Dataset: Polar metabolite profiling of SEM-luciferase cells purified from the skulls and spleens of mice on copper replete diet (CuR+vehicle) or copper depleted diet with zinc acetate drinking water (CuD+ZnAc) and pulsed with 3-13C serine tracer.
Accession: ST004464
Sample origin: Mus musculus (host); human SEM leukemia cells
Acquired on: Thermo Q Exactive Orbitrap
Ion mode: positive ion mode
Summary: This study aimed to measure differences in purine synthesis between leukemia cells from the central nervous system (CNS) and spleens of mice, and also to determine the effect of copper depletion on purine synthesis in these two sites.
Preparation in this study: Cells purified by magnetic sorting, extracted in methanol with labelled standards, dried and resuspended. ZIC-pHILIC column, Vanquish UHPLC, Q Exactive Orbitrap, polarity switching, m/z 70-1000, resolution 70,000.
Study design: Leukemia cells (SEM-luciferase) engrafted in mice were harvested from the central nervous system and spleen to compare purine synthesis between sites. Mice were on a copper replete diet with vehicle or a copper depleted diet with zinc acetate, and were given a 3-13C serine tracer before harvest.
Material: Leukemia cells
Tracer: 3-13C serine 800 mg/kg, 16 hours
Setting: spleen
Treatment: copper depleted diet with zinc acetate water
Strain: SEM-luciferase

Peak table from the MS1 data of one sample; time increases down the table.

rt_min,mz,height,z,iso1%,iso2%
11.05,477.340,7.9e4,-,-,-
11.05,185.164,7.3e4,-,-,-
11.05,445.310,6.8e4,-,-,-
11.05,163.075,6.6e4,-,-,-
11.05,796.511,6.2e4,-,-,-
11.05,337.315,5.8e4,-,-,-
11.05,221.014,5.5e4,-,-,-
11.07,427.075,1.6e5,-,-,-
11.07,232.038,1.3e5,-,-,-
11.07,542.082,1.3e5,-,-,-
11.07,260.178,8.9e4,-,-,-
11.07,243.959,8.1e4,-,-,-
11.07,392.044,8.1e4,-,-,-
11.07,368.079,8.0e4,-,-,-
11.07,409.037,7.9e4,-,-,-
11.07,244.148,7.4e4,-,-,-
11.07,206.065,7.3e4,-,-,-
11.07,130.086,6.6e4,-,-,-
11.07,372.923,6.5e4,-,-,-
11.07,439.357,6.5e4,-,-,-
11.07,256.148,6.1e4,-,-,-
11.07,450.041,6.0e4,-,-,-
11.07,236.160,5.9e4,-,-,-
11.09,119.085,1.7e5,-,-,-
11.09,404.081,1.6e5,-,-,-
11.09,404.003,1.2e5,-,-,-
11.09,424.342,1.1e5,-,-,-
11.09,118.081,9.6e4,-,-,-
11.09,73.076,9.4e4,-,-,-
11.09,424.067,8.9e4,-,-,-
11.09,343.243,8.7e4,-,-,-
11.09,288.218,7.9e4,-,-,-
11.09,196.133,7.3e4,-,-,-
11.09,154.122,7.2e4,-,-,-
11.09,212.126,7.0e4,-,-,-
11.09,445.085,6.8e4,-,-,-
11.09,415.367,6.6e4,-,-,-
11.09,324.276,6.6e4,-,-,-
11.09,128.953,5.8e4,-,-,-
11.11,560.093,1.3e5,-,-,-
11.11,429.063,1.1e5,-,-,-
11.11,156.174,8.7e4,-,-,-
11.11,129.065,7.1e4,-,-,-
11.11,454.995,7.0e4,-,-,-
11.11,432.031,6.7e4,-,-,-
11.13,153.090,8.3e4,-,-,-
11.13,149.117,7.7e4,-,-,-
11.13,250.172,6.6e4,-,-,-
11.13,354.211,6.4e4,-,-,-
11.13,123.091,6.4e4,-,-,-
11.17,350.289,6.7e4,-,-,-
11.19,313.002,8.6e4,-,-,-
11.21,317.043,6.7e4,-,-,-
11.23,359.042,5.9e4,-,-,-
11.23,519.227,5.7e4,-,-,-
11.23,464.344,5.4e4,-,-,-
11.24,174.997,3.1e5,-,-,-
11.24,119.085,1.6e5,-,-,-
11.24,172.140,6.6e4,-,-,-
11.24,206.065,6.1e4,-,-,-
11.26,373.019,1.4e5,-,-,-
11.26,291.023,9.9e4,-,-,-
11.26,368.079,7.4e4,-,-,-
11.26,153.065,6.1e4,-,-,-
11.26,238.103,5.7e4,-,-,-
11.26,124.075,5.6e4,-,-,-
11.28,211.017,2.1e5,-,-,-
11.28,486.999,1.0e5,-,-,-
11.28,193.008,1.0e5,-,-,-
11.28,374.939,7.2e4,-,-,-
11.28,207.122,7.0e4,-,-,-
11.28,147.091,5.8e4,-,-,-
11.30,255.003,1.6e5,-,-,-
11.30,254.205,5.8e4,-,-,-
11.32,119.085,1.6e5,-,-,-
11.32,340.072,8.6e4,-,-,-
11.32,148.096,8.1e4,-,-,-
11.32,397.376,7.2e4,-,-,-
11.32,283.069,7.1e4,-,-,-
11.32,143.081,6.2e4,-,-,-
11.32,297.231,6.0e4,-,-,-
11.34,165.067,2.6e5,-,-,-
11.34,156.990,2.2e5,-,-,-
11.34,368.063,1.8e5,-,-,-
11.34,175.143,1.3e5,-,-,-
11.34,228.971,1.2e5,-,-,-
11.34,746.065,1.1e5,-,-,-
11.34,165.050,1.0e5,-,-,-
11.34,118.090,8.4e4,-,-,-
11.34,161.164,8.3e4,-,-,-
11.34,245.060,7.3e4,-,-,-
11.34,208.131,7.3e4,-,-,-
11.34,400.067,6.8e4,-,-,-
11.34,419.091,6.4e4,-,-,-
11.36,117.113,4.3e5,-,-,-
11.36,236.047,4.0e5,-,-,-
11.36,213.034,3.6e5,-,-,-
11.36,207.107,3.2e5,-,-,-
11.36,182.077,2.8e5,-,-,-
11.36,124.041,2.6e5,-,-,-
